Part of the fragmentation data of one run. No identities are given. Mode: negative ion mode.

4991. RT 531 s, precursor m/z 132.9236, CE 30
**s (> 40 %)** 100.9319

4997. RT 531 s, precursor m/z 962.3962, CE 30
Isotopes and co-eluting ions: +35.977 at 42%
**s (> 40 %)** 281.3931

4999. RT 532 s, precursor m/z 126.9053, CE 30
**s (> 40 %)** 126.9036

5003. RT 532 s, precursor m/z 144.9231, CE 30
**s (> 40 %)** 100.9311

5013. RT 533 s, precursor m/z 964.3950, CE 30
**s (> 40 %)** 538.8121

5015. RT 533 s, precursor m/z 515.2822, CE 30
**s (> 40 %)** 347.2594
**m (10–40 %)** 179.0335, 279.2334, 173.0459, 191.0572
**w (≤ 10 %)** 229.1796

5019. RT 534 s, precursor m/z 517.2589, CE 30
**s (> 40 %)** 281.2486

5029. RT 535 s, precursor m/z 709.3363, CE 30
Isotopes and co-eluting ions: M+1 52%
**s (> 40 %)** 349.2739, 193.0494
**m (10–40 %)** 517.2883

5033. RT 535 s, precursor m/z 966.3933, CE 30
**s (> 40 %)** 345.2660

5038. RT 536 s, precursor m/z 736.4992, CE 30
**s (> 40 %)** 277.2175, 736.4946, 279.2321

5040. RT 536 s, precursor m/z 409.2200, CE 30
**s (> 40 %)** 335.2394
**m (10–40 %)** 295.2991, 341.3002

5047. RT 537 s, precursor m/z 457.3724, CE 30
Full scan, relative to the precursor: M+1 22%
**s (> 40 %)** 385.3156
**m (10–40 %)** 457.3761, 367.3047, 313.2572

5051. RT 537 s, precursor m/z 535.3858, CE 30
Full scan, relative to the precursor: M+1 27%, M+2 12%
**s (> 40 %)** 489.3843

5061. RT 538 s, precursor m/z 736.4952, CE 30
**s (> 40 %)** 277.2155, 736.5016, 279.2330
**m (10–40 %)** 484.9344

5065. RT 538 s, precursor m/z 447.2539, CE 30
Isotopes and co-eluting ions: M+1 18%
**s (> 40 %)** 279.2336

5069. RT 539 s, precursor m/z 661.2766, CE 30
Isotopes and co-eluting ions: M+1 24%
**s (> 40 %)** 152.9964, 171.0060, 661.2755, 433.2380

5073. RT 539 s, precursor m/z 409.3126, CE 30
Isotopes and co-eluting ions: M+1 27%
**s (> 40 %)** 409.3117
**w (≤ 10 %)** 335.2381

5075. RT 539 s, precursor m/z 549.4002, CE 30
**s (> 40 %)** 488.3365, 291.0984

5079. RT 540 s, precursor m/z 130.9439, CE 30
**s (> 40 %)** 100.9331

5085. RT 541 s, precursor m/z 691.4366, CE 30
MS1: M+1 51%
**s (> 40 %)** 277.2188

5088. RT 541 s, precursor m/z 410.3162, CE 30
**s (> 40 %)** 410.3147
**w (≤ 10 %)** 336.2400

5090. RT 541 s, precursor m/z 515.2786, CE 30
**s (> 40 %)** 347.2594
**m (10–40 %)** 191.0594, 279.2337

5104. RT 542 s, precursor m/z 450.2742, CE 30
**s (> 40 %)** 282.2530
**m (10–40 %)** 281.2477
**w (≤ 10 %)** 217.0385

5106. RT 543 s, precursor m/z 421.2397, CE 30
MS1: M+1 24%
**s (> 40 %)** 185.0226

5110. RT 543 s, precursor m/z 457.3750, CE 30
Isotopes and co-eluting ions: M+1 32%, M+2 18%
**s (> 40 %)** 385.3147, 457.3730
**m (10–40 %)** 313.2555
**w (≤ 10 %)** 367.3051

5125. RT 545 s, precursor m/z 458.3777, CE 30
**s (> 40 %)** 386.3179, 458.3730
**w (≤ 10 %)** 209.4569

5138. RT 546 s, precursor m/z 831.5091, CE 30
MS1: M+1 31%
**s (> 40 %)** 831.5048

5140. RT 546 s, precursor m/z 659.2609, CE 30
**s (> 40 %)** 423.2547, 171.0074
**m (10–40 %)** 428.9419

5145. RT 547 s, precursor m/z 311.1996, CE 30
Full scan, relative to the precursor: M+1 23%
**s (> 40 %)** 149.0974
**m (10–40 %)** 183.0111

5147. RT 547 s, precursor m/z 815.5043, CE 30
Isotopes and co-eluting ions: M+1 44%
**s (> 40 %)** 815.5005

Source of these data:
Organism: Ipomoea batatas
MS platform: Shimadzu LCMS-9030
Study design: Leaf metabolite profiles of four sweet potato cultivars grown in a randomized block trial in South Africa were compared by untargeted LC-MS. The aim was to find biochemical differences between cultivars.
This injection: extract: 80% methanol; method: reversed-phase C18, negative mode, Shimadzu LCMS-9030 qTOF; strain: Jane; material: leaves; number: 2
Dataset: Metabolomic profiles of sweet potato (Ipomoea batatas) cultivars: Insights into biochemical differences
